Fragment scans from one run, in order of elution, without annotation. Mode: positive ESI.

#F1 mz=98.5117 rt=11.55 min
<pre>
97.010   24
96.008   100
95.012   22
90.948   10
88.954   5
88.005   4
87.004   93
86.006   6
77.999   7
</pre>

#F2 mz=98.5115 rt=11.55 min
<pre>
97.008   13
96.009   100
90.946   4
88.022   6
88.006   5
87.063   2
87.003   55
86.953   6
78.000   6
</pre>

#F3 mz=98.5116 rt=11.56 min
<pre>
97.011   22
96.009   100
95.009   7
90.947   9
88.004   4
87.004   95
77.922   4
</pre>

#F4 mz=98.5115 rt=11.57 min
<pre>
97.011   7
96.008   100
95.014   5
90.996   4
90.948   4
88.007   12
87.003   71
86.004   11
79.015   5
77.998   6
</pre>

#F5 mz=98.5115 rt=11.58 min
<pre>
97.009   23
96.008   100
95.011   11
90.946   7
87.003   84
86.005   11
</pre>

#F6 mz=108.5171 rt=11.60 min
<pre>
106.013   6
105.013   24
98.008   9
97.951   13
97.009   17
96.008   87
95.012   29
94.997   8
90.902   7
87.093   11
87.005   100
86.005   9
77.996   6
77.001   7
</pre>

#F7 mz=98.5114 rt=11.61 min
<pre>
97.009   35
96.009   100
95.011   6
88.022   6
87.004   48
86.927   5
79.016   5
</pre>

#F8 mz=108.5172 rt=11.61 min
<pre>
106.015   26
105.015   12
104.014   8
99.027   4
98.013   3
96.010   55
95.012   33
87.004   100
86.004   18
</pre>

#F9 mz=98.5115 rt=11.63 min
<pre>
97.010   20
96.010   100
90.956   13
90.116   14
88.006   9
87.003   100
86.008   18
82.059   5
77.999   4
</pre>

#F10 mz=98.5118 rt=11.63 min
<pre>
97.011   11
96.009   100
95.984   7
95.011   10
94.929   6
93.967   8
88.004   8
87.005   53
86.004   13
79.016   9
</pre>

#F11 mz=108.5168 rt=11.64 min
<pre>
106.013   29
105.013   55
98.013   20
96.102   9
96.008   99
95.012   49
90.900   6
87.004   100
86.005   11
82.998   5
78.001   14
</pre>

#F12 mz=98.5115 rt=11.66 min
<pre>
97.010   71
96.011   93
95.012   12
88.005   27
87.004   100
86.009   20
82.993   12
78.001   16
</pre>

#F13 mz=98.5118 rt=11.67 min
<pre>
97.009   68
96.008   100
95.014   11
90.950   9
88.004   17
87.035   9
87.004   65
</pre>

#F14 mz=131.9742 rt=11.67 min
<pre>
131.975   83
121.024   31
120.025   21
115.964   21
111.031   25
110.020   35
106.016   100
98.014   47
97.007   66
90.945   15
90.901   13
88.003   19
86.096   90
78.998   18
</pre>

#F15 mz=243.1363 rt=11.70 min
<pre>
243.135   100
233.895   5
226.169   7
172.012   6
151.968   12
149.988   6
85.099   3
</pre>

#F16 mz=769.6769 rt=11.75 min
<pre>
769.672   100
281.101   4
258.990   4
249.015   5
248.019   9
247.011   6
233.000   8
231.017   8
229.001   34
217.005   5
215.983   6
214.992   24
213.006   27
198.992   12
198.008   6
197.013   29
196.975   8
194.996   8
182.995   5
180.980   7
179.002   8
164.986   6
</pre>

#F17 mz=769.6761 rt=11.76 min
<pre>
769.676   100
604.490   6
435.305   5
257.998   6
249.011   6
247.010   16
238.981   5
234.003   5
232.995   20
231.014   11
230.012   6
229.002   45
214.985   24
213.006   35
210.990   10
199.988   6
198.991   25
197.012   24
196.979   6
194.996   27
182.979   5
180.981   16
</pre>

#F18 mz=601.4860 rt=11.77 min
<pre>
601.488   100
585.562   4
438.272   4
268.093   5
247.011   18
231.015   6
230.984   4
229.993   4
229.002   24
214.988   20
214.012   5
213.005   19
210.996   9
198.995   9
198.023   4
198.006   5
197.015   17
194.994   9
183.001   5
180.981   11
179.002   10
164.979   9
</pre>

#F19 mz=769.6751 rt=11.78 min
<pre>
769.676   100
247.012   14
233.002   7
231.006   7
230.005   11
229.000   38
215.015   6
214.989   21
214.006   6
213.007   27
210.991   8
199.990   6
198.990   16
198.012   11
197.010   28
196.979   6
194.994   35
182.996   5
180.976   14
179.002   8
164.988   11
163.967   5
</pre>

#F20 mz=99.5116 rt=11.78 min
<pre>
98.009   16
97.028   25
97.009   100
96.009   18
92.949   8
88.004   41
80.935   15
</pre>

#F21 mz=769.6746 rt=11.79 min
<pre>
769.672   100
247.012   11
234.986   6
232.998   6
231.019   10
231.002   12
230.002   6
229.003   28
214.988   21
214.003   10
213.006   41
210.990   14
199.017   6
198.991   22
197.010   30
196.977   5
196.001   6
194.996   26
180.981   7
179.003   16
178.968   6
169.037   6
</pre>

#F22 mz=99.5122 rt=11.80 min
<pre>
98.009   24
97.009   100
96.014   16
88.004   11
87.001   15
</pre>

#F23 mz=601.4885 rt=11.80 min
<pre>
601.482   100
249.000   6
247.009   18
232.987   6
231.016   8
230.002   13
229.002   31
217.003   7
215.987   8
214.992   10
213.005   25
210.991   15
198.989   24
198.012   9
197.011   24
196.977   12
195.995   10
194.995   19
180.982   7
178.999   6
164.987   7
118.995   7
</pre>

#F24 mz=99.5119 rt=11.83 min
<pre>
98.007   18
97.029   12
97.008   100
96.008   11
87.000   21
74.936   9
</pre>

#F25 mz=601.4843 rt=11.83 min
<pre>
601.488   100
281.103   7
267.086   6
247.011   20
233.000   11
230.011   8
229.004   37
218.003   6
217.000   8
215.984   7
214.991   13
214.006   9
213.008   24
198.993   43
198.002   9
197.973   7
197.014   30
195.993   11
194.993   16
180.982   6
179.001   11
151.026   6
</pre>

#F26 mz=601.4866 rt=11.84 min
<pre>
601.487   100
302.098   4
281.105   11
247.009   13
232.998   8
231.017   6
230.978   4
230.004   8
229.000   21
214.989   9
214.017   4
213.008   23
212.974   4
210.986   6
198.994   18
197.012   13
196.980   4
194.996   9
182.997   5
181.983   4
180.982   12
178.999   14
</pre>

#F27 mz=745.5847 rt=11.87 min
<pre>
745.580   64
742.063   18
679.502   26
677.490   22
663.479   20
274.986   18
273.015   20
270.990   29
259.992   18
258.989   33
257.012   23
256.979   36
255.966   27
255.000   81
254.967   36
242.996   34
241.982   21
240.984   100
239.004   29
238.972   33
225.992   22
224.992   26
</pre>

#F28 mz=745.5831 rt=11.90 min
<pre>
745.585   61
679.471   22
678.487   14
678.443   13
677.485   21
662.459   15
661.446   18
509.296   17
325.075   14
274.991   19
258.999   16
257.017   29
256.979   45
256.003   20
255.001   67
242.977   15
241.986   22
240.986   100
239.011   17
238.966   30
229.001   17
224.986   26
</pre>

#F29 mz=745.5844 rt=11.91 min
<pre>
745.580   64
678.481   44
677.474   25
509.302   35
325.081   33
274.987   51
273.006   38
270.987   32
258.994   47
257.985   49
256.983   99
256.000   81
255.000   94
254.970   60
252.978   33
243.995   32
242.981   62
241.992   53
240.983   100
239.002   38
238.966   45
224.986   36
</pre>

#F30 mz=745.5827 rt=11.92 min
<pre>
745.585   66
679.484   32
678.483   35
677.480   80
663.469   24
509.296   47
493.261   27
427.202   20
423.183   21
327.085   26
274.988   29
258.990   41
257.978   37
257.017   23
256.978   92
255.000   84
254.959   35
242.999   49
240.983   100
239.004   40
224.985   34
198.991   21
</pre>

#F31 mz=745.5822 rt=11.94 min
<pre>
745.578   38
679.476   23
677.481   30
663.468   32
592.385   14
509.296   26
495.280   26
426.203   16
411.186   15
328.103   15
325.081   22
273.010   14
270.992   20
258.987   20
256.977   38
256.004   16
254.997   84
252.982   14
242.995   33
241.985   34
240.984   100
224.989   30
</pre>

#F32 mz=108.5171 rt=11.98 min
<pre>
107.014   46
106.016   83
105.015   54
98.008   73
97.010   38
96.007   100
82.036   38
</pre>

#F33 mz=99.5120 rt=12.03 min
<pre>
98.009   39
97.009   100
96.987   4
96.008   19
92.948   2
89.000   3
88.067   2
88.004   38
87.975   4
87.003   15
78.997   6
74.934   3
</pre>

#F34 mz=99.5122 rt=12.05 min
<pre>
98.007   15
97.115   4
97.009   100
96.009   13
90.948   2
89.003   3
88.025   4
88.004   21
87.002   9
80.970   2
79.994   3
79.019   3
77.932   2
74.939   4
</pre>

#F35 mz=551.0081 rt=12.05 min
<pre>
548.294   16
537.994   38
537.500   16
536.998   100
528.503   16
527.999   25
525.496   15
505.083   14
497.492   16
481.771   15
471.984   31
362.823   14
303.803   17
274.908   14
256.901   15
247.933   18
246.921   18
232.077   13
229.006   14
212.897   17
185.945   18
117.959   14
</pre>

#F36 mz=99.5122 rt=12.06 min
<pre>
98.007   26
97.090   2
97.009   100
96.010   10
92.947   5
89.001   10
88.004   33
87.003   11
81.070   3
78.999   8
75.946   3
</pre>

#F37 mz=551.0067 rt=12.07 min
<pre>
537.995   27
537.504   18
536.998   100
533.794   21
530.802   16
529.495   26
527.988   36
525.511   17
481.986   25
480.984   42
473.716   16
472.458   16
471.981   39
424.988   21
413.465   20
359.170   19
358.951   17
349.943   16
321.942   17
133.972   46
132.970   19
115.965   25
</pre>

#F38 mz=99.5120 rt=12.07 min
<pre>
98.006   17
97.009   100
96.009   10
89.006   4
88.004   14
87.004   5
74.935   3
</pre>

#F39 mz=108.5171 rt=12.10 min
<pre>
107.017   35
106.015   47
98.012   98
97.009   74
96.008   100
95.012   21
89.906   15
89.002   24
88.007   19
87.108   23
87.005   48
81.065   25
79.071   14
78.000   24
</pre>

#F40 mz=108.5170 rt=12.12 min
<pre>
107.013   20
106.014   40
105.017   20
98.952   14
98.010   80
97.008   64
96.007   66
95.011   15
89.940   9
89.008   20
87.004   100
86.006   53
</pre>

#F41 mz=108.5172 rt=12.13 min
<pre>
106.017   24
105.015   18
99.939   5
99.086   11
98.012   100
97.018   12
96.009   83
95.011   11
94.011   8
87.999   11
87.003   96
86.006   34
</pre>

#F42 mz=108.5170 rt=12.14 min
<pre>
107.017   18
106.015   12
105.998   5
105.013   27
98.013   32
97.008   12
96.010   37
95.013   17
89.948   3
88.003   10
87.004   100
86.007   13
82.995   8
78.000   5
76.042   3
</pre>

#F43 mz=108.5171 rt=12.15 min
<pre>
107.012   23
106.017   17
105.014   13
98.123   7
98.013   100
97.015   8
96.008   85
95.011   13
94.012   9
87.004   67
86.006   33
85.006   13
</pre>

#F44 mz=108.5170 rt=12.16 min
<pre>
107.008   5
105.016   8
100.943   8
97.999   9
97.010   7
96.009   100
95.010   23
94.012   10
90.904   5
88.862   4
87.003   31
77.998   7
</pre>

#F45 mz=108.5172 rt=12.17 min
<pre>
106.015   16
105.015   37
100.047   5
99.949   11
99.110   19
98.014   77
97.011   49
96.008   84
95.009   25
89.005   10
88.953   14
87.004   100
86.006   26
77.998   26
</pre>

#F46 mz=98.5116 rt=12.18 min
<pre>
97.010   69
96.009   100
95.030   4
92.115   4
90.021   5
88.022   9
88.001   5
87.003   66
86.005   11
79.016   5
77.999   5
</pre>

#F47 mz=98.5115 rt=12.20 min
<pre>
97.009   31
96.009   100
95.013   7
90.945   3
88.023   16
88.004   12
87.004   58
86.896   2
86.006   14
79.019   6
79.003   4
77.002   3
74.932   2
</pre>

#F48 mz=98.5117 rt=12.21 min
<pre>
97.009   56
96.929   6
96.008   100
95.010   9
92.948   5
90.948   4
88.906   4
88.869   3
88.023   19
88.002   5
87.976   5
87.069   6
87.003   60
86.008   10
84.000   4
78.002   7
</pre>

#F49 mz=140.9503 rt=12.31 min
<pre>
140.951   100
136.941   6
131.997   6
131.973   9
131.955   5
129.042   5
117.935   6
116.968   6
114.951   6
114.090   6
113.965   17
106.941   17
100.944   6
99.948   5
97.962   3
95.966   7
90.947   3
89.927   4
</pre>

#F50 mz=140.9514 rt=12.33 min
<pre>
140.951   100
139.035   14
136.955   13
135.944   10
132.948   9
131.973   31
130.999   12
130.965   9
128.953   20
126.048   11
121.032   14
118.940   21
116.970   16
113.961   22
112.965   6
111.968   9
100.939   6
99.019   14
98.060   13
90.948   23
88.953   11
88.925   6
</pre>

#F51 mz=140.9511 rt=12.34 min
<pre>
140.951   100
136.951   7
132.949   5
131.977   32
131.956   7
128.939   5
124.946   5
123.023   9
117.953   7
116.969   7
115.960   5
114.981   7
113.963   18
112.958   6
110.950   3
93.010   10
90.947   13
88.931   15
87.948   6
85.947   6
82.026   7
75.942   9
</pre>

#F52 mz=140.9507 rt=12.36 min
<pre>
140.951   100
137.947   7
133.949   5
132.979   7
131.996   5
131.951   4
130.969   8
120.026   10
117.935   5
113.965   13
112.109   8
112.028   9
108.966   4
106.942   6
105.953   7
100.941   5
97.969   4
97.029   7
90.946   8
84.960   9
84.014   8
82.025   8
</pre>

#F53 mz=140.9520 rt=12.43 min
<pre>
140.950   100
139.014   7
131.916   6
130.965   7
128.985   8
128.950   7
125.962   8
124.952   10
121.031   21
119.037   13
118.012   10
117.938   6
114.007   10
113.962   18
101.025   10
97.969   8
95.049   6
90.946   11
90.057   6
84.016   8
83.932   10
74.947   6
</pre>

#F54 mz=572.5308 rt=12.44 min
<pre>
537.010   7
535.505   12
527.006   27
526.501   100
519.508   8
518.911   8
511.496   6
464.388   6
437.492   7
417.970   7
379.893   6
346.868   6
247.939   8
246.916   7
245.934   6
240.983   6
223.102   6
216.954   6
212.924   7
167.017   17
164.985   8
136.967   7
</pre>

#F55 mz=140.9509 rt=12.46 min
<pre>
140.952   100
138.993   7
132.073   6
131.974   21
128.947   6
126.905   5
121.026   11
118.940   15
117.960   10
113.961   21
112.027   31
111.976   8
106.013   11
102.947   9
99.016   13
98.947   7
93.021   18
90.947   6
85.029   7
83.929   6
</pre>

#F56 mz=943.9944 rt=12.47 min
<pre>
943.991   100
757.512   10
676.582   11
666.251   10
622.901   16
622.032   9
606.844   9
585.869   10
570.927   9
561.748   10
549.367   9
491.792   11
489.804   10
479.692   11
454.254   10
425.411   9
419.811   9
387.898   8
365.439   8
334.870   10
283.996   13
268.968   8
</pre>

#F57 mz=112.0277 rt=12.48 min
<pre>
112.028   100
110.014   6
109.041   8
109.015   7
107.015   23
106.015   80
102.025   11
101.013   7
100.029   7
99.020   31
98.009   39
97.027   35
97.009   54
93.019   67
90.017   6
89.999   10
88.096   9
88.023   50
88.004   15
87.003   5
84.014   12
79.017   12
</pre>

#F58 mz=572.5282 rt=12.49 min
<pre>
536.995   9
527.010   31
526.502   100
524.093   11
486.990   9
473.075   9
462.987   9
391.936   8
391.899   12
376.804   8
313.885   11
309.934   12
307.864   10
278.899   9
248.955   10
247.933   9
242.998   11
242.835   8
164.985   11
149.013   38
130.996   11
115.965   10
</pre>

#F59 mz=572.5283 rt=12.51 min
<pre>
538.007   8
535.497   8
527.507   10
527.010   39
526.771   8
526.504   100
507.493   7
488.270   8
451.151   9
431.940   7
430.902   8
278.972   8
256.964   8
248.866   8
247.931   9
243.959   9
236.962   8
231.095   7
228.969   7
214.987   7
167.027   16
149.010   8
</pre>

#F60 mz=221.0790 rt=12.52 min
<pre>
221.077   100
216.994   5
211.044   7
202.177   8
189.117   6
184.013   6
180.947   5
173.991   7
173.943   5
167.024   16
166.949   6
163.149   4
159.002   5
155.021   5
153.003   5
149.016   5
144.960   7
142.003   5
122.073   5
116.974   8
104.982   5
74.931   6
</pre>

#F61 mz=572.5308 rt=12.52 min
<pre>
565.967   16
535.508   16
528.003   15
527.007   30
526.503   100
471.966   8
343.366   11
319.932   10
299.931   12
290.885   10
252.994   9
246.928   11
229.927   11
188.004   9
185.948   13
166.025   8
164.979   11
151.013   11
149.948   11
149.013   16
131.002   9
84.960   8
</pre>

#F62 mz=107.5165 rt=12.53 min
<pre>
105.031   17
102.029   12
99.014   7
97.951   11
97.026   12
95.012   9
93.019   100
90.903   17
87.003   15
86.002   13
85.010   13
75.008   9
</pre>

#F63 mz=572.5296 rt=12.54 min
<pre>
543.958   13
527.508   16
527.008   24
526.967   11
526.502   100
488.865   15
466.444   9
460.897   12
460.808   10
457.024   12
431.441   10
411.927   9
391.703   9
385.885   9
381.858   9
320.909   10
265.936   10
247.929   11
226.955   10
175.982   10
164.990   11
130.999   20
</pre>

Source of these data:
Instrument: maXis 4G
Run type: blank
Dataset: AMG Bloom Attack
Repository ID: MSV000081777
